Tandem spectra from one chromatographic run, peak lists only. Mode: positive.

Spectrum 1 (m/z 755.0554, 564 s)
strong (>30%): 117.0922 157.1059 175.1356 186.1270 233.1773 313.2043 389.2562 447.2998 505.3431 506.3507 563.3839 564.3918 621.4308 622.4343 679.4756 737.5173 753.4986
medium (5-30%): 157.1239 215.1505 331.2169 448.3040 680.4768 738.5151 751.5267 752.5232

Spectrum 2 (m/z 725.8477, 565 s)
strong (>30%): 725.8477
weak (<5%): 117.0936 313.2056 351.2324 371.2475 380.2534 389.2604 409.2714 409.7795 438.2980 438.7934 447.2990 467.3172 467.8195 496.3475 496.8441 505.3413 525.3618 525.8653 554.3801 554.8907 563.3878 583.4078 621.4264 668.5095 679.4698 680.4777 722.4985 723.9746

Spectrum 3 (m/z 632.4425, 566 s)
strong (>30%): 226.9536 632.4412
medium (5-30%): 158.9662
weak (<5%): 117.0916 362.9323 365.1509 629.4097 630.4224 630.9258

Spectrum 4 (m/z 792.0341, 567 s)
strong (>30%): 757.5357 758.0381 758.5396
medium (5-30%): 756.5266 757.0282 759.0377

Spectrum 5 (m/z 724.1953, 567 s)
strong (>30%): 720.4986 720.9992 721.5018
medium (5-30%): 186.1257 380.2496 389.2577 409.2731 409.7792 438.2940 447.2990 467.3211 496.3398 525.3597 554.3825 722.0001 722.5047
weak (<5%): 467.8205 563.3771 621.4272

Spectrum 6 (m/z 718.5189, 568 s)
strong (>30%): 117.0920 175.1364 186.1274 351.2332 380.2546 380.7534 389.2570 398.8815 409.2714 409.7757 410.2812 438.3000 438.8000 447.3032 467.3164 467.8209 496.3406 496.8396 505.3409 525.3604 525.8649 554.3903 563.3876 583.4023 621.4250
medium (5-30%): 99.0814 226.9503 233.1810 313.2062 330.8969 331.2182 342.2232 439.3047 468.3210 679.4772 715.5046

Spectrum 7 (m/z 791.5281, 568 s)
strong (>30%): 757.5344 758.0369 758.5366
medium (5-30%): 756.5263 757.0250 759.0404
weak (<5%): 788.0566

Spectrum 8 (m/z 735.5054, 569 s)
strong (>30%): 735.5035
weak (<5%): 87.0461 108.0893 115.0756 117.0935 137.1090 157.1260 175.1394 226.9570 233.1773 563.3867 661.9778 679.4701 690.4695 698.9736 731.9934 732.2628 732.5088 732.7814 733.5278 734.0030

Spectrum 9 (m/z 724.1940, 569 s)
strong (>30%): 720.4971 720.9985 721.5002
medium (5-30%): 380.2541 409.2751 409.7782 438.3017 447.3060 467.3170 496.3388 505.3426 621.4360 679.4658 722.0024 722.5048
weak (<5%): 389.2618 554.3834

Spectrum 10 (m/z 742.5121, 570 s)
strong (>30%): 742.5100
medium (5-30%): 447.3019 505.3383
weak (<5%): 87.0446 99.0792 115.0777 117.0923 157.1060 175.1358 186.1258 233.1773 313.2009 331.2167 387.2425 389.2589 445.2855 503.3327 506.3477 561.3716 563.3868 621.4319 622.4363 679.4688 680.4732 719.5097 720.0108 720.5129 725.5120 725.8445 726.1780 737.5189 738.5193 739.5107 739.5771 740.5173 740.9880

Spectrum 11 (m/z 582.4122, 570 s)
strong (>30%): 582.4150
weak (<5%): 158.9632 226.9571 240.9210 267.1572 308.9094 330.8928 348.9015 580.4184

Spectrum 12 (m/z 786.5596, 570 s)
strong (>30%): 786.5551
medium (5-30%): 756.5253 757.5344 758.0359
weak (<5%): 186.1272 447.3021 757.0311 758.5387 783.5453 784.5166

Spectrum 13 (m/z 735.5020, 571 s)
strong (>30%): 735.5024
medium (5-30%): 87.0459 226.9566 732.4894
weak (<5%): 99.0809 137.1091 158.9654 265.9652 417.2462 447.2993 475.2961 563.3762 621.4333 732.1835

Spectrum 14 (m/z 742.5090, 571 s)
strong (>30%): 742.5107
weak (<5%): 87.0454 115.0770 117.0933 175.1375 203.1334 226.9557 311.1918 313.2060 389.2579 445.2838 447.3023 448.3072 505.3429 561.3647 563.3870 621.4302 622.4334 679.4690 719.5062 720.0026 720.5162 725.5087 725.8489 726.1856 737.5212 739.5812 740.5061

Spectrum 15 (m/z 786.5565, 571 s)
strong (>30%): 786.5565
weak (<5%): 117.0944 233.1790 389.2598 447.2998 563.3785 621.4340 756.5217 757.0327 757.5363 758.0342 758.5359 784.0361 784.5557

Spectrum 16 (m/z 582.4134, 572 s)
strong (>30%): 582.4152
weak (<5%): 90.9787 240.9241 243.9480 262.8731 280.9158 308.9088 330.8921 337.1122 348.8977 382.8427 400.8521 420.8347 579.3978 580.4134

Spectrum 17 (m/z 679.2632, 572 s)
strong (>30%): 337.1106 365.1418
medium (5-30%): 226.9550 338.1139 366.1446 677.4880

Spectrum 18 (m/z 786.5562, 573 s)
strong (>30%): 786.5566
weak (<5%): 117.0931 389.2565 447.3016 563.3891 621.4294 757.5314

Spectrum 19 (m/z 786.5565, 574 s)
strong (>30%): 786.5559
weak (<5%): 117.0929 389.2563 447.3013 505.3447 563.3879 621.4282 679.4693

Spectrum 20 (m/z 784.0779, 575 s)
strong (>30%): 117.0940 157.1066 175.1370 186.1283 233.1796 331.2156 389.2572 447.2990 448.3025 505.3409 563.3847 564.3915 621.4304 679.4742 725.5165 737.5153
medium (5-30%): 99.0812 115.0753 215.1513 313.2050 371.2454 390.2611 506.3462 622.4330 680.4833 725.8457 726.1837 738.5187

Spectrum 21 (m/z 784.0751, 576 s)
strong (>30%): 117.0922 157.1062 157.1235 175.1354 186.1281 233.1771 389.2572 447.3008 505.3426 506.3477 563.3863 621.4289 679.4709 725.8468 737.5162
medium (5-30%): 99.0822 115.0768 215.1471 244.1701 313.2034 331.2150 371.2469 448.3018 564.3944 622.4332 680.4748 725.5128 726.1842 738.5134

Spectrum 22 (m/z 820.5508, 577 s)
strong (>30%): 786.5563 787.0571 787.5590
medium (5-30%): 788.0594 788.5614
weak (<5%): 785.5453

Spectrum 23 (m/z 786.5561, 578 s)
strong (>30%): 786.5555
weak (<5%): 389.2591 447.3017 563.3880 679.4720

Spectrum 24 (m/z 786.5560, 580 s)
strong (>30%): 786.5556
weak (<5%): 389.2572 447.3020 505.3441 563.3867 621.4303

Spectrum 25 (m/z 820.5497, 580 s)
strong (>30%): 786.5558 787.0580 787.5598
medium (5-30%): 785.5483 786.0504 788.0599 788.5626
weak (<5%): 816.5839

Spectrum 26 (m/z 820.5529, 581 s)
strong (>30%): 786.5565 787.0575 787.5604
medium (5-30%): 785.5472 786.0499 788.0611 788.5618 816.5767 817.0811
weak (<5%): 817.5840

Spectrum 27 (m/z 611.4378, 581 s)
strong (>30%): 611.4377
medium (5-30%): 226.9545 337.1042
weak (<5%): 135.0038 158.9643 216.9307 267.1607 608.4197 608.6769 608.7539 609.0988 609.3963 609.4349

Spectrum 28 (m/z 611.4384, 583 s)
strong (>30%): 611.4354
medium (5-30%): 337.1135
weak (<5%): 90.9769 158.9661 200.9538 216.9288 226.9534 267.1624 390.8728 608.1772 609.4242

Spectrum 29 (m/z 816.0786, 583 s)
strong (>30%): 816.0784
medium (5-30%): 786.5533 787.0576
weak (<5%): 175.1366 226.9552 389.2575 505.3405 563.3860 679.4786 785.5495 786.0500 787.5632 813.4758 813.9728 814.4722 814.5632

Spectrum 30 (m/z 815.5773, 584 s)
strong (>30%): 815.5778
weak (<5%): 117.0919 186.1276 389.2579 447.3031 505.3446 563.3871 679.4691 786.5551 787.0577

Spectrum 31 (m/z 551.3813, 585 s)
strong (>30%): 551.3809
weak (<5%): 240.9218 337.1095 338.1140 389.2567 390.8580 447.2982 532.3741 548.3804 549.8766

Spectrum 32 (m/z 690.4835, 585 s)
strong (>30%): 690.4850
medium (5-30%): 226.9567
weak (<5%): 158.9629 216.9272 265.9674 444.7822 669.4595 669.9645 687.4628 688.4391 688.4894 688.5582 688.9789

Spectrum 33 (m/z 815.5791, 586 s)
strong (>30%): 815.5775
weak (<5%): 117.0927 389.2586 447.3013 505.3425 563.3849 621.4286 679.4739 737.5163

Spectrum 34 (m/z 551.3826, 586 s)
strong (>30%): 551.3815
weak (<5%): 158.9672 226.9547 240.9224 337.1107 338.1121 389.2579 409.2745 447.2999 549.3809

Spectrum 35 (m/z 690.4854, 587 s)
strong (>30%): 690.4858
medium (5-30%): 226.9538
weak (<5%): 157.1235 158.9665 216.9254 687.4354 687.5353 687.7643 688.1119 688.4808 688.5484 688.6006

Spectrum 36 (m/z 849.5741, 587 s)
strong (>30%): 815.5776 816.0784 816.5815
medium (5-30%): 817.0842 817.5824
weak (<5%): 815.0770

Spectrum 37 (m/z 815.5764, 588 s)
strong (>30%): 815.5769
weak (<5%): 117.0925 389.2572 447.2995 505.3418 563.3861 621.4256 679.4727

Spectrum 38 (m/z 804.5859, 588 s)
strong (>30%): 117.0922 157.1063 175.1355 186.1265 233.1769 331.2147 389.2585 447.3013 505.3435 563.3851 564.3907 621.4317 679.4717 737.5146 795.5596 801.0575 801.5580 802.9056
medium (5-30%): 99.0830 115.0766 215.1490 226.9566 255.1593 313.2034 371.2465 390.2581 445.2890 448.3070 506.3434 622.4338 680.4740 735.5045 738.5209 771.5333 800.5539 802.0572

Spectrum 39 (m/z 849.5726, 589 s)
strong (>30%): 815.5776 816.0786 816.5806
medium (5-30%): 814.5699 817.0822 817.5864

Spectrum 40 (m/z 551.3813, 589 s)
strong (>30%): 551.3812
weak (<5%): 331.2165 389.2565 447.2982 549.3776

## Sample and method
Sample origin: Homo sapiens
Instrument: impact
Study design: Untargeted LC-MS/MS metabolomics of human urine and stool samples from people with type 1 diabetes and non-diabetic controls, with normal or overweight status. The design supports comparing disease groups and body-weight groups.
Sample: material: Stool; method: C18 RP-UHPLC, positive mode, Bruker Maxis Impact
Project: SEED - Disease-associated microbial species, for disease diagnosis and preventionof Type I diabetes
Keywords: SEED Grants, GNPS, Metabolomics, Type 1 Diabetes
